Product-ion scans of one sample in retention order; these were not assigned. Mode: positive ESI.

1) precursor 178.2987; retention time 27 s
peak_mz = { 75.026, 132.081, 118.967, 154.964 };
relInt = { 100, 65, 32, 28 };

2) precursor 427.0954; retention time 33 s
peak_mz = { 306.977, 164.930, 191.077, 186.912, 288.860, 244.871, 311.022, 132.003, 390.976, 192.998, 193.035, 390.809, 298.052, 204.923, 333.018, 212.972, 408.818, 369.083, 306.871, 219.946, 187.973, 92.869 };
relInt = { 100, 70, 68, 48, 36, 28, 21, 14, 13, 13, 12, 11, 11, 10, 9, 9, 9, 9, 8, 7, 7, 7 };

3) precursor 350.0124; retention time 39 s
peak_mz = { 350.013, 156.015, 238.969, 216.987, 142.948, 134.033, 124.938, 135.003, 110.071, 162.050 };
relInt = { 100, 87, 17, 7, 5, 5, 4, 4, 2, 2 };

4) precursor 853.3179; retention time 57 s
peak_mz = { 637.206, 853.316, 620.180, 285.119, 509.148, 526.174, 438.111, 217.118, 619.195, 101.071, 328.161, 327.166, 734.259, 345.176, 200.103, 310.052, 492.121, 421.084, 311.135, 183.076, 310.150, 155.081 };
relInt = { 100, 46, 17, 14, 14, 10, 9, 7, 6, 5, 5, 5, 4, 4, 4, 4, 4, 4, 4, 4, 3, 3 };

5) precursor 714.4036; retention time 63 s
peak_mz = { 260.199, 84.081, 129.103, 243.172, 147.114 };
relInt = { 100, 31, 11, 10, 6 };

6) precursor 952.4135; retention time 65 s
peak_mz = { 952.415, 854.438, 487.216, 556.274, 226.119, 196.108, 295.177, 654.252, 470.189, 264.099, 390.199, 337.152, 820.362, 355.162, 459.222, 935.388, 157.134, 244.094, 670.319, 129.102, 653.288, 198.124 };
relInt = { 100, 36, 21, 14, 8, 7, 5, 5, 5, 4, 4, 4, 4, 3, 3, 3, 3, 2, 2, 2, 2, 2 };

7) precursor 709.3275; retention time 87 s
peak_mz = { 709.333, 611.356, 313.189, 244.131, 411.167, 84.081, 427.233, 410.206, 226.120, 86.097, 129.103, 157.135, 196.110, 264.100, 216.136, 185.130, 525.212, 295.179, 299.173, 214.120, 629.364, 195.078 };
relInt = { 100, 33, 24, 17, 7, 6, 6, 5, 5, 4, 4, 4, 4, 4, 3, 3, 2, 2, 2, 2, 2, 2 };

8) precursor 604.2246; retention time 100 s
peak_mz = { 229.097, 184.076, 183.092, 457.172, 604.226, 259.093, 328.130, 277.103, 255.113, 156.081, 130.065, 241.082, 531.210, 146.060, 265.097, 188.071, 130.050, 159.092, 84.044, 84.081, 227.118, 237.102 };
relInt = { 100, 43, 34, 23, 18, 17, 10, 10, 9, 8, 5, 5, 4, 4, 4, 4, 4, 3, 3, 3, 3, 3 };

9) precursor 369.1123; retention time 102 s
peak_mz = { 222.044, 369.113, 240.055, 178.054, 196.065, 176.039, 351.102, 194.049, 204.034, 110.071, 324.091, 278.058 };
relInt = { 100, 99, 86, 55, 39, 24, 10, 7, 7, 3, 3, 2 };

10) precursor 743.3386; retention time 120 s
peak_mz = { 743.344, 497.239, 129.103, 84.081, 479.228, 247.113, 368.195, 240.136, 84.045, 195.114, 129.067, 469.245, 150.059, 205.099, 351.169, 240.100, 222.125, 725.332, 213.124, 258.147, 223.108, 350.184 };
relInt = { 100, 43, 29, 14, 12, 6, 6, 6, 5, 4, 4, 3, 3, 3, 3, 2, 2, 2, 2, 1, 1, 1 };

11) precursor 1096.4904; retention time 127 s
peak_mz = { 740.286, 611.243, 868.345, 851.318, 483.184, 723.259, 369.141, 500.211, 594.217, 241.082, 357.214, 757.312, 243.109, 337.115, 386.168, 339.203, 466.158, 354.141, 229.155, 226.082, 258.109, 368.157 };
relInt = { 100, 79, 38, 27, 24, 24, 23, 21, 18, 16, 15, 13, 12, 11, 11, 11, 11, 11, 10, 10, 9, 8 };

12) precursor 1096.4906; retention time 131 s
peak_mz = { 740.286, 611.244, 868.345, 851.319, 483.185, 723.260, 500.211, 369.141, 594.217, 386.168, 357.214, 241.082, 757.313, 229.155, 243.109, 466.158, 354.142, 337.115, 258.109, 226.083, 339.203, 240.098 };
relInt = { 100, 84, 40, 29, 25, 23, 21, 20, 18, 15, 15, 14, 13, 12, 12, 11, 11, 11, 10, 9, 9, 8 };

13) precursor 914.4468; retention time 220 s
peak_mz = { 914.448, 698.336, 585.253, 670.341, 129.102, 394.173, 438.199, 456.209, 420.188, 680.325, 567.242, 355.162, 217.118, 226.119, 549.231, 337.151, 468.247, 557.257, 466.194, 652.331, 231.098, 653.314 };
relInt = { 100, 44, 11, 11, 8, 7, 7, 6, 5, 4, 4, 4, 4, 3, 3, 3, 2, 2, 2, 2, 2, 2 };

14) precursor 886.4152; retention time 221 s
peak_mz = { 670.341, 886.416, 324.156, 653.315, 227.103, 437.240, 635.304, 199.108, 409.245, 522.220, 551.283, 195.113, 767.358, 573.289, 340.187, 296.161, 850.395, 868.406, 296.124, 569.294, 126.055, 869.389 };
relInt = { 100, 51, 25, 23, 14, 12, 10, 9, 9, 9, 8, 7, 7, 6, 5, 5, 5, 5, 4, 4, 4, 3 };

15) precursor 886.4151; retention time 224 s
peak_mz = { 670.341, 886.416, 324.156, 653.314, 227.103, 437.240, 635.304, 199.108, 522.220, 409.245, 195.113, 551.283, 767.357, 573.289, 296.161, 868.406, 340.187, 850.394, 296.124, 869.389, 126.055, 540.230 };
relInt = { 100, 59, 24, 21, 12, 12, 10, 9, 9, 8, 7, 7, 6, 5, 5, 5, 5, 5, 4, 4, 3, 3 };

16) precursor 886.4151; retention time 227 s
peak_mz = { 670.340, 886.416, 324.155, 653.313, 437.239, 635.303, 227.102, 409.244, 551.282, 522.219, 199.108, 868.405, 573.288, 195.113, 340.187, 767.356, 569.293, 296.161, 850.392, 296.124, 552.266, 534.256 };
relInt = { 100, 64, 25, 22, 15, 13, 12, 10, 9, 8, 7, 7, 6, 6, 6, 6, 5, 5, 5, 5, 3, 3 };

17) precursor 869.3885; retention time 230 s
peak_mz = { 522.219, 671.324, 635.303, 324.155, 437.240, 296.160, 296.124, 607.308, 227.103, 552.267, 348.177, 409.244, 195.113, 235.092, 278.114, 653.315, 199.108, 393.176, 574.273, 250.119, 757.054, 405.118 };
relInt = { 100, 100, 97, 74, 36, 32, 28, 27, 24, 21, 19, 19, 19, 14, 14, 14, 13, 12, 10, 9, 9, 9 };

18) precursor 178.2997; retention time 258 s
peak_mz = { 75.026, 132.081, 57.053 };
relInt = { 100, 83, 36 };

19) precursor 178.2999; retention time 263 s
peak_mz = { 75.026, 95.060, 132.081, 88.952, 66.917, 133.933, 54.901, 57.007 };
relInt = { 100, 94, 72, 64, 59, 56, 55, 55 };

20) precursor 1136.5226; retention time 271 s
peak_mz = { 923.413, 1136.525, 284.125, 397.209, 825.436, 1038.548, 369.214, 155.082, 496.277, 709.389, 610.321, 468.282, 312.156, 838.431, 625.320, 300.156, 256.130, 1020.537, 201.124, 127.087, 807.426, 640.296 };
relInt = { 100, 100, 50, 42, 40, 40, 21, 16, 15, 14, 12, 8, 8, 8, 6, 5, 5, 5, 4, 4, 4, 4 };

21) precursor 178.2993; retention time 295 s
peak_mz = { 132.080, 75.026, 160.076, 95.061, 52.013 };
relInt = { 100, 91, 85, 67, 50 };

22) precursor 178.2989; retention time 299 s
peak_mz = { 150.066, 105.062, 50.895, 57.057 };
relInt = { 100, 80, 70, 65 };

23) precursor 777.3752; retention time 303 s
peak_mz = { 777.380, 575.316, 462.232, 664.291, 733.385, 678.343, 229.155, 365.180, 634.318, 319.174, 349.148, 302.148, 434.239, 549.226, 535.286, 348.156, 276.167, 347.170, 435.484, 252.096, 521.100, 366.153 };
relInt = { 100, 30, 13, 10, 7, 6, 4, 3, 3, 2, 2, 2, 2, 2, 2, 2, 2, 2, 1, 1, 1, 1 };

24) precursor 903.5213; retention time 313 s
peak_mz = { 229.155, 342.240, 562.292, 360.196, 211.144, 183.150, 185.092, 316.133, 104.053, 130.086 };
relInt = { 100, 40, 33, 12, 6, 6, 3, 3, 3, 2 };

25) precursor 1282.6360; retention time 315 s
peak_mz = { 1282.639, 235.119, 363.178, 397.166, 759.337, 314.171, 269.107, 969.474, 648.304, 886.480, 391.173, 266.125, 573.315, 631.277, 474.210, 166.061, 339.203, 276.109, 252.146, 207.124, 294.119, 346.151 };
relInt = { 100, 11, 10, 9, 7, 6, 5, 4, 4, 3, 3, 3, 2, 2, 2, 1, 1, 1, 1, 1, 1, 1 };

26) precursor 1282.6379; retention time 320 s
peak_mz = { 1282.638, 235.119, 397.165, 363.178, 759.336, 269.107, 314.171, 969.473, 648.304, 266.125, 573.315, 886.479, 391.173, 166.061, 474.210, 631.275, 276.109, 603.280, 217.119, 155.093, 203.092, 545.320 };
relInt = { 100, 11, 9, 8, 7, 7, 6, 6, 4, 4, 4, 3, 2, 2, 2, 2, 2, 2, 2, 1, 1, 1 };

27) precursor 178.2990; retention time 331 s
peak_mz = { 75.026, 73.038 };
relInt = { 100, 86 };

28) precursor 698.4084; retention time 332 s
peak_mz = { 698.414, 528.307, 226.120, 482.301, 312.194, 183.151, 339.205, 217.120, 197.130, 567.318, 101.072, 325.189, 438.274, 211.146, 569.257, 318.169, 599.345, 84.045, 468.249, 383.232, 294.184, 115.087 };
relInt = { 100, 21, 19, 15, 15, 12, 12, 11, 10, 9, 9, 9, 8, 8, 8, 7, 7, 6, 5, 5, 5, 5 };

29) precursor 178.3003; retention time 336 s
peak_mz = { 95.060, 142.943, 150.066, 165.011, 157.805, 78.073, 63.968 };
relInt = { 100, 50, 49, 46, 44, 41, 39 };

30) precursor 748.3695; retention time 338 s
peak_mz = { 748.375, 244.167, 488.291, 730.365, 217.135, 261.092, 226.157, 147.114, 185.093, 84.081, 129.103, 233.097, 167.083, 245.130, 130.087, 619.332, 391.237, 358.146, 120.082, 505.215, 340.135, 116.071 };
relInt = { 100, 23, 11, 9, 7, 5, 5, 4, 4, 4, 4, 3, 3, 3, 3, 2, 2, 2, 1, 1, 1, 1 };

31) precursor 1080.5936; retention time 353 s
peak_mz = { 1080.592, 852.481, 866.461, 638.350, 620.340, 308.197, 765.413, 537.303, 409.244, 215.139, 391.234, 1062.580, 834.470, 183.149, 753.377, 848.450, 610.356, 211.144, 637.355, 195.113, 853.467, 294.181 };
relInt = { 100, 88, 47, 14, 11, 11, 11, 9, 8, 7, 7, 7, 7, 7, 6, 6, 6, 5, 5, 4, 3, 3 };

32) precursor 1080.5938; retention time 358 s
peak_mz = { 852.484, 1080.595, 866.464, 576.352, 638.352, 211.144, 620.341, 183.149, 308.197, 765.415, 215.139, 409.246, 537.304, 251.150, 326.208, 753.379, 834.473, 1062.587, 223.155, 848.451, 391.235, 110.071 };
relInt = { 100, 99, 42, 36, 14, 13, 12, 12, 11, 10, 8, 8, 8, 7, 7, 7, 6, 6, 6, 5, 5, 5 };

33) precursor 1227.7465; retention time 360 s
peak_mz = { 576.352, 251.151, 326.208, 211.145, 223.156, 183.150, 461.288, 178.134, 652.403, 244.130, 116.071 };
relInt = { 100, 18, 14, 13, 10, 8, 7, 5, 4, 4, 3 };

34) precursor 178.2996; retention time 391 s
peak_mz = { 93.050, 95.946, 90.911, 66.076, 104.935 };
relInt = { 100, 100, 93, 92, 89 };

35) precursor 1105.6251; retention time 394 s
peak_mz = { 852.481, 1105.615, 891.492, 638.350, 620.340, 308.197, 537.303, 409.244, 391.234, 226.155, 730.387, 873.482, 1087.614, 610.355, 790.444, 215.139, 834.470, 519.292, 183.149, 713.361, 561.341, 254.150 };
relInt = { 100, 52, 50, 30, 21, 17, 17, 13, 13, 10, 9, 9, 9, 8, 8, 8, 8, 8, 7, 7, 6, 6 };

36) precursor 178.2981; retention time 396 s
peak_mz = { 132.081, 99.005, 105.070, 154.914, 91.054 };
relInt = { 100, 34, 32, 29, 27 };

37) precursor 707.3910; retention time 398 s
peak_mz = { 707.396, 382.194, 269.109, 110.072, 592.331, 247.113, 211.146, 183.151, 457.251, 251.152, 326.210, 223.157, 376.192, 252.082, 439.295, 116.071, 166.062, 178.135, 461.291, 148.088, 233.130, 261.125 };
relInt = { 100, 85, 60, 35, 33, 33, 23, 18, 15, 15, 14, 11, 10, 10, 10, 10, 7, 7, 7, 7, 6, 6 };

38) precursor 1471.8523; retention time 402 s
peak_mz = { 1260.736, 1259.734, 1245.726, 638.350, 1161.669, 1033.611, 620.339, 1243.709, 934.542, 308.197, 1242.720, 866.479, 639.353, 183.149, 537.302, 409.244, 391.234, 865.476, 834.471, 1032.607, 621.342, 835.473 };
relInt = { 100, 16, 12, 10, 10, 10, 9, 8, 8, 7, 7, 7, 7, 7, 6, 6, 6, 6, 6, 5, 4, 4 };

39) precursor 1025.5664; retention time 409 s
peak_mz = { 829.437, 783.468, 828.434, 782.465, 584.329, 585.331, 120.081, 217.134, 456.269, 583.325, 827.432, 342.182, 343.185, 245.129, 455.266, 218.137, 457.272, 473.296, 781.462, 655.407, 428.274, 245.114 };
relInt = { 100, 45, 41, 20, 17, 16, 13, 13, 11, 9, 8, 8, 8, 8, 7, 7, 6, 6, 5, 5, 5, 5 };

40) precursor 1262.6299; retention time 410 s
peak_mz = { 594.326, 337.224, 838.447, 365.219, 1208.601, 1190.590, 1178.590, 979.494, 230.114, 183.149, 155.082, 371.161, 343.166, 252.135, 609.341, 949.483, 180.102, 341.150, 577.300, 313.155, 1100.580, 353.150 };
relInt = { 100, 32, 30, 27, 22, 19, 13, 12, 12, 11, 11, 11, 10, 8, 7, 7, 6, 6, 6, 5, 5, 5 };

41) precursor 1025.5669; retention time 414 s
peak_mz = { 829.437, 828.434, 783.467, 782.464, 584.328, 585.330, 120.080, 456.269, 217.133, 827.431, 343.184, 342.182, 583.325, 245.128, 455.266, 781.462, 457.272, 218.137, 428.274, 684.397, 683.396, 654.406 };
relInt = { 100, 42, 42, 20, 16, 15, 13, 11, 10, 9, 8, 8, 8, 8, 7, 6, 6, 5, 5, 5, 5, 4 };

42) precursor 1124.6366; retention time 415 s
peak_mz = { 926.503, 1124.639, 781.464, 583.326, 455.267, 217.134, 342.182, 120.081, 472.293, 245.129, 427.272, 682.395, 555.331, 486.273, 344.182, 358.213, 472.242, 653.405, 454.231, 195.113, 1107.546, 654.400 };
relInt = { 100, 59, 45, 31, 17, 14, 14, 12, 10, 9, 8, 7, 6, 6, 5, 5, 4, 4, 4, 4, 3, 3 };

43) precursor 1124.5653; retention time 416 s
peak_mz = { 926.502, 781.463, 583.326, 455.267, 342.182, 217.134, 120.081, 472.293, 245.129, 427.272, 682.394, 555.331, 486.273, 344.182, 358.214, 454.231, 653.404, 195.113, 472.242, 654.399, 126.055, 229.119 };
relInt = { 100, 46, 35, 20, 16, 14, 12, 11, 10, 10, 8, 7, 7, 6, 5, 5, 5, 4, 4, 4, 3, 3 };

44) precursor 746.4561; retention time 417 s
peak_mz = { 746.461, 286.178, 496.317, 110.072, 251.152, 211.146, 183.150, 223.157, 461.291, 178.135, 86.097, 609.402, 520.316, 308.199, 189.125, 399.264, 421.283, 671.429, 95.061, 433.295, 470.298, 213.124 };
relInt = { 100, 36, 25, 22, 17, 16, 15, 14, 10, 9, 4, 3, 3, 3, 3, 2, 2, 2, 2, 2, 1, 1 };

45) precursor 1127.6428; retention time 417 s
peak_mz = { 1127.642, 929.506, 928.503, 784.468, 783.465, 585.330, 584.327, 782.462, 927.501, 120.081, 456.268, 217.134, 586.332, 343.184, 342.182, 457.272, 583.323, 455.266, 245.129, 121.084, 428.273, 218.137 };
relInt = { 100, 87, 44, 27, 24, 18, 17, 13, 12, 12, 9, 9, 8, 8, 8, 7, 6, 6, 6, 5, 5, 5 };

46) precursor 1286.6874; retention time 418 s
peak_mz = { 926.500, 583.325, 1232.659, 889.484, 1214.649, 455.266, 342.182, 472.293, 120.081, 217.134, 427.271, 279.170, 1202.648, 555.331, 871.472, 859.472, 245.129, 1268.678, 486.272, 180.102, 1286.681, 358.213 };
relInt = { 100, 53, 37, 31, 26, 22, 14, 12, 11, 11, 11, 9, 9, 8, 8, 8, 7, 7, 7, 6, 5, 5 };

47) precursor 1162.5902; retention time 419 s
peak_mz = { 1162.589, 1063.521, 129.174, 1045.509, 791.420, 934.477, 1017.516, 663.361, 964.454, 623.281, 550.277, 819.418 };
relInt = { 100, 13, 2, 1, 1, 1, 1, 1, 1, 1, 1, 1 };

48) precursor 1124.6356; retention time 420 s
peak_mz = { 926.499, 1124.636, 781.461, 583.325, 455.266, 217.134, 342.182, 120.081, 472.293, 427.271, 245.129, 682.393, 344.182, 486.272, 555.330, 653.403, 472.241, 454.230, 358.213, 654.399, 195.113, 126.055 };
relInt = { 100, 68, 41, 27, 16, 12, 11, 11, 8, 8, 8, 5, 5, 5, 5, 4, 4, 3, 3, 3, 3, 3 };

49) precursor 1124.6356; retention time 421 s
peak_mz = { 928.506, 927.504, 783.467, 782.465, 584.328, 585.331, 456.270, 217.134, 583.325, 120.081, 342.182, 781.461, 455.266, 343.185, 245.129, 457.273, 472.293, 926.501, 344.183, 428.274, 654.407, 473.295 };
relInt = { 100, 35, 34, 23, 18, 15, 13, 11, 10, 10, 8, 8, 7, 6, 6, 6, 6, 6, 5, 5, 4, 4 };

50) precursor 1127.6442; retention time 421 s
peak_mz = { 1127.642, 929.506, 928.502, 784.467, 783.465, 585.330, 782.463, 584.326, 927.502, 120.081, 217.134, 583.326, 457.271, 456.269, 343.184, 342.181, 586.333, 473.295, 656.408, 344.184, 246.132, 455.266 };
relInt = { 100, 87, 40, 23, 23, 13, 12, 11, 10, 9, 9, 8, 8, 8, 8, 6, 6, 6, 5, 5, 5, 5 };

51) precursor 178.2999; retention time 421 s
peak_mz = { 149.944, 56.945, 172.042, 90.941, 61.022 };
relInt = { 100, 97, 93, 87, 83 };

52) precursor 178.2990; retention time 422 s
peak_mz = { 75.026, 76.877 };
relInt = { 100, 82 };

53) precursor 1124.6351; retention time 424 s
peak_mz = { 926.498, 1124.634, 781.460, 583.324, 455.265, 342.181, 217.133, 120.081, 472.292, 427.270, 245.128, 682.391, 486.271, 344.181, 358.212, 555.329, 454.229, 653.402, 195.113, 654.396, 472.240, 753.466 };
relInt = { 100, 67, 42, 29, 16, 13, 11, 11, 9, 8, 7, 6, 6, 5, 5, 4, 4, 3, 3, 3, 3, 3 };

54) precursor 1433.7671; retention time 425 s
peak_mz = { 827.430, 583.325, 455.266, 409.209, 342.182, 926.499, 472.293, 607.346, 508.277, 217.134, 381.214, 427.271, 245.129, 486.272, 555.329, 682.393, 169.134, 310.140, 358.213, 425.219, 1433.761, 1025.566 };
relInt = { 100, 46, 17, 9, 9, 8, 7, 6, 6, 6, 5, 4, 4, 4, 4, 4, 4, 3, 2, 2, 2, 2 };

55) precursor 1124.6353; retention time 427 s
peak_mz = { 827.431, 1124.637, 880.530, 583.325, 926.500, 455.266, 752.471, 342.182, 217.134, 120.081, 472.293, 781.462, 427.271, 682.393, 245.129, 555.330, 486.272, 358.213, 554.335, 195.113, 245.113, 639.388 };
relInt = { 100, 97, 64, 41, 27, 24, 18, 17, 16, 14, 13, 12, 12, 11, 11, 9, 7, 5, 5, 5, 4, 4 };

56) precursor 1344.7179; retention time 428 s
peak_mz = { 1301.695, 446.274, 1172.650, 347.206, 447.277, 850.417, 788.449, 849.412, 449.252, 1327.724, 1283.684, 248.138, 336.168, 1216.672, 534.304, 1057.588, 1147.619, 435.236, 494.274, 1244.676, 787.448, 337.170 };
relInt = { 100, 13, 11, 10, 8, 8, 6, 6, 5, 5, 5, 4, 4, 4, 4, 3, 3, 3, 3, 3, 3, 3 };

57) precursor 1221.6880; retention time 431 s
peak_mz = { 926.499, 880.530, 583.325, 455.266, 342.182, 120.081, 217.134, 752.471, 1025.568, 682.393, 245.129, 472.293, 427.271, 829.438, 486.272, 781.461, 828.433, 554.335, 555.330, 344.182, 358.213, 979.589 };
relInt = { 100, 71, 39, 24, 17, 15, 15, 15, 14, 13, 11, 11, 11, 10, 8, 7, 7, 7, 6, 6, 5, 5 };

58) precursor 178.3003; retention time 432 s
peak_mz = { 136.051, 75.026, 93.100, 99.132 };
relInt = { 100, 78, 73, 58 };

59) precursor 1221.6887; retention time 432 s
peak_mz = { 926.500, 880.531, 583.325, 455.266, 342.182, 217.134, 1025.568, 752.471, 120.081, 427.271, 472.293, 245.129, 682.393, 781.462, 486.272, 555.330, 554.335, 344.182, 454.230, 358.213, 195.113, 654.398 };
relInt = { 100, 74, 41, 24, 19, 15, 15, 14, 13, 12, 12, 12, 11, 8, 7, 7, 6, 5, 5, 5, 4, 4 };

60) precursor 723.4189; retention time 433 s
peak_mz = { 723.424, 263.141, 473.279, 110.072, 251.152, 223.157, 461.290, 178.135, 398.222, 285.137, 211.146, 183.150, 608.360, 586.364, 86.097, 138.067, 206.130, 268.110, 326.209, 376.227, 433.296, 324.230 };
relInt = { 100, 62, 28, 28, 27, 18, 14, 12, 10, 9, 6, 5, 3, 3, 2, 2, 2, 2, 2, 2, 1, 1 };

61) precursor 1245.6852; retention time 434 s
peak_mz = { 1245.688, 1146.620, 633.375, 948.484, 874.518, 746.457, 336.169, 449.253, 1100.611, 292.199, 577.312, 494.273, 1128.602, 486.306, 1017.578, 435.237, 849.416, 534.308, 499.491, 461.019 };
relInt = { 100, 11, 6, 2, 2, 2, 2, 1, 1, 1, 1, 1, 1, 1, 1, 1, 1, 1, 1, 1 };

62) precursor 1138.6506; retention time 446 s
peak_mz = { 1138.654, 827.431, 894.547, 583.325, 455.266, 342.181, 766.487, 120.080, 217.133, 427.271, 926.500, 245.128, 472.292, 795.477, 555.330, 486.271, 358.212, 195.112, 810.405, 245.113, 355.161, 696.408 };
relInt = { 100, 76, 53, 32, 23, 17, 13, 12, 12, 11, 10, 10, 8, 7, 6, 5, 5, 4, 4, 4, 4, 4 };

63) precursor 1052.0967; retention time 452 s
peak_mz = { 827.431, 245.114, 583.325, 342.182, 455.266, 472.293, 217.134, 926.500, 120.081, 1032.610, 638.352, 865.479, 308.198, 933.543, 355.162, 427.271, 620.342, 409.246, 537.304, 373.173, 486.271, 195.113 };
relInt = { 100, 86, 48, 12, 12, 12, 11, 10, 10, 10, 9, 9, 9, 8, 8, 8, 7, 6, 6, 5, 5, 5 };

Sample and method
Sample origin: Bifidobacterium longum
Instrument: Orbitrap Fusion Lumos
Preparation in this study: Culture extracted with methanol-water (4:1); reverse-phase C18 LC-MS, positive electrospray, Orbitrap Fusion Lumos.
Study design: Bifidobacterium longum was grown for 8 hours with or without a bile salt hydrolase inhibitor (GR-7) and with cholic acid and deoxycholic acid. The study examines how inhibiting bile salt hydrolase changes the metabolome, with media and blank controls.
Material: culture
Treatment: GR-7 (bile salt hydrolase inhibitor) with cholic acid and deoxycholic acid
Time: 8 hours
Method: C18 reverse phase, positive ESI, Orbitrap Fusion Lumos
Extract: methanol-water (4:1)
Study: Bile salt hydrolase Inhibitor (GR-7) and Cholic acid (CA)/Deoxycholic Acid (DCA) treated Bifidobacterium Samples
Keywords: Bifidobacterium, Bile Acids, GR-7
